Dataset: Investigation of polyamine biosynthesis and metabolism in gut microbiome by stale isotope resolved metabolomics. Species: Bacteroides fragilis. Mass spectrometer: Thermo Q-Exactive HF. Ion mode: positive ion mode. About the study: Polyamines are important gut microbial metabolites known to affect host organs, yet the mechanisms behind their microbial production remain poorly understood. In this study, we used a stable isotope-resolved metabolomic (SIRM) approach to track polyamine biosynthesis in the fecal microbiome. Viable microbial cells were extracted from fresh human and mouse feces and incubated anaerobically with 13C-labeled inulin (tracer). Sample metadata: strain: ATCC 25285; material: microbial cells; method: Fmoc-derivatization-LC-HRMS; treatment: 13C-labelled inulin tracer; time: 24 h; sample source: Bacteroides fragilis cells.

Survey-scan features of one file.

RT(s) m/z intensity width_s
903 111.021 4.9e6 7
903 494.363 1.2e6 20
905 81.045 2.4e6 6
905 122.072 2.3e6 6
905 85.040 1.3e6 6
906 101.072 1.2e6 4
908 403.342 9.0e5 12
909 111.021 6.6e6 13
909 98.512 3.8e6 16
909 110.020 3.1e6 21
909 99.513 2.2e6 6
909 226.217 1.5e6 13
909 448.285 1.2e6 12
909 470.267 8.3e5 10
910 83.061 8.1e6 5
910 380.209 9.7e5 13
912 283.263 1.4e6 13
914 83.061 6.8e6 4
914 123.079 4.4e6 4
914 81.045 2.3e6 5
914 122.072 2.0e6 5
914 99.056 1.7e6 5
916 98.512 4.1e6 10
917 111.092 2.4e6 14
917 99.513 2.1e6 4
917 122.072 1.8e6 8
918 452.316 4.5e6 13
918 524.328 1.1e6 14
918 83.061 6.7e6 4
918 99.513 2.4e6 6
920 111.021 6.4e6 3
920 523.324 3.8e6 11
920 112.018 2.7e6 24
920 518.369 2.3e6 11
920 453.320 1.4e6 12
920 474.298 1.2e6 15
923 111.021 5.3e6 3
925 122.071 2.4e6 2
925 99.513 2.1e6 4
925 123.079 4.3e6 2
925 97.077 4.0e6 5
925 87.092 3.0e6 4
925 101.071 2.6e6 6
925 81.045 2.4e6 4
925 163.098 2.1e6 6
925 99.056 1.9e6 4
925 153.114 1.8e6 5
925 128.118 1.8e6 3
925 136.087 1.5e6 12
925 113.071 1.4e6 2
925 138.103 1.2e6 9
925 99.092 1.1e6 6
925 95.061 8.9e5 5
925 109.076 8.8e5 6
925 137.082 8.5e5 6
925 167.129 8.4e5 5
925 140.118 8.2e5 5
926 111.021 6.6e6 4
926 359.316 5.0e6 11
926 341.305 4.3e6 11
926 76.040 8.6e5 4
926 621.629 2.0e6 10
926 267.269 8.1e5 12
928 110.020 2.9e6 8
928 112.018 2.6e6 3
928 101.079 1.5e6 42
929 123.079 3.6e6 2
929 81.045 1.9e6 2
929 99.056 1.3e6 3
931 325.321 5.1e6 13
931 110.020 4.0e6 4
931 480.347 2.9e6 19
931 572.525 2.8e6 13
931 118.087 2.4e6 8
931 231.151 8.4e5 14
932 120.026 9.7e5 50
932 304.874 8.4e5 5
932 284.567 1.2e6 8
933 123.079 3.1e6 2
933 81.045 2.0e6 3
933 99.056 1.2e6 2
933 326.325 1.1e6 13
933 113.071 1.1e6 2
933 284.018 1.1e6 5
934 284.276 4.4e6 13
934 284.280 3.8e6 11
934 546.356 2.0e6 15
934 284.271 1.5e6 13
934 524.374 1.5e6 19
934 502.329 1.2e6 16
934 481.350 1.1e6 16
937 81.045 2.0e6 4
938 263.248 1.6e6 23
941 99.056 1.6e6 6
941 85.040 1.5e6 3
941 421.292 1.0e6 12
942 399.310 1.1e6 12
943 98.512 6.1e6 12
943 110.020 3.6e6 5
943 113.964 1.9e6 46
943 112.087 3.4e6 10
943 154.990 2.9e6 43
943 122.071 2.5e6 3
945 593.598 1.1e6 12
946 100.510 1.3e6 41
948 123.079 3.4e6 3
948 140.082 1.8e6 4
948 81.045 1.8e6 2
948 99.056 1.7e6 4
948 82.053 1.1e6 3
948 113.071 1.0e6 3
948 128.118 1.6e6 4
948 310.294 8.0e5 3
949 110.020 3.7e6 4
949 457.287 1.0e6 12
949 619.614 2.0e6 9
949 89.080 9.2e5 101
949 310.289 8.3e5 8
950 98.512 5.0e6 4
950 310.327 9.3e5 6
951 114.092 1.7e6 36
951 274.127 1.5e6 12
952 570.509 5.3e6 9
952 293.284 2.1e6 12
952 759.603 1.9e6 9
952 207.018 1.6e6 52
952 592.491 1.5e6 12
952 273.126 1.3e6 10
952 510.358 1.0e6 9
954 111.092 4.2e6 6
954 126.103 3.4e6 4
954 153.114 2.6e6 7
954 128.118 2.1e6 7
954 149.082 1.7e6 7
954 155.129 1.3e6 6
954 190.109 1.1e6 7
954 114.103 1.0e6 7
955 490.262 1.3e6 16
955 98.512 5.2e6 18
955 110.020 3.8e6 24
955 108.518 1.4e6 37
956 101.071 2.5e6 9
956 140.082 1.8e6 7
956 98.072 1.5e6 7
956 109.076 1.4e6 7
956 99.092 1.1e6 8
956 137.082 1.1e6 7
957 99.056 1.8e6 6
957 113.071 1.2e6 7
957 228.222 8.2e5 11
957 81.045 2.6e6 6
957 85.040 1.9e6 4
958 110.072 6.4e6 7
958 97.076 4.9e6 7
958 112.087 4.6e6 5
958 126.103 4.4e6 4
958 122.071 3.7e6 6
958 151.098 2.8e6 8
958 163.098 2.6e6 7
958 136.087 2.2e6 7
958 138.103 2.0e6 7
958 165.114 1.6e6 8
958 95.061 1.2e6 7
958 140.118 1.2e6 8
958 167.129 1.1e6 7
958 493.342 1.1e6 9
958 177.114 9.6e5 7
958 178.109 9.4e5 7
958 142.098 8.1e5 8
958 204.125 8.1e5 7
959 87.092 2.9e6 7
959 178.078 2.1e6 17
959 559.361 9.3e5 13
959 248.148 1.2e6 16
959 250.146 8.1e5 18
960 175.016 2.2e6 13
960 381.298 2.3e6 7
960 899.593 2.0e6 12
960 403.305 9.7e5 12
961 533.244 1.1e6 22
961 274.265 1.1e6 11
961 397.272 9.3e5 3
961 228.246 8.9e5 16
962 123.079 5.1e6 5
962 81.045 3.4e6 4
962 118.087 3.3e6 42
962 82.053 1.8e6 4
962 496.333 1.7e6 12
962 537.380 8.0e5 12
962 494.327 4.9e6 12
962 272.258 3.4e6 12
962 516.309 1.5e6 14
962 388.273 9.1e5 15
963 85.040 2.1e6 4
964 566.430 1.0e6 11
965 99.513 3.3e6 2
965 249.148 2.1e6 20
965 188.001 1.1e6 19
965 360.319 4.9e6 15
965 552.368 3.8e6 16
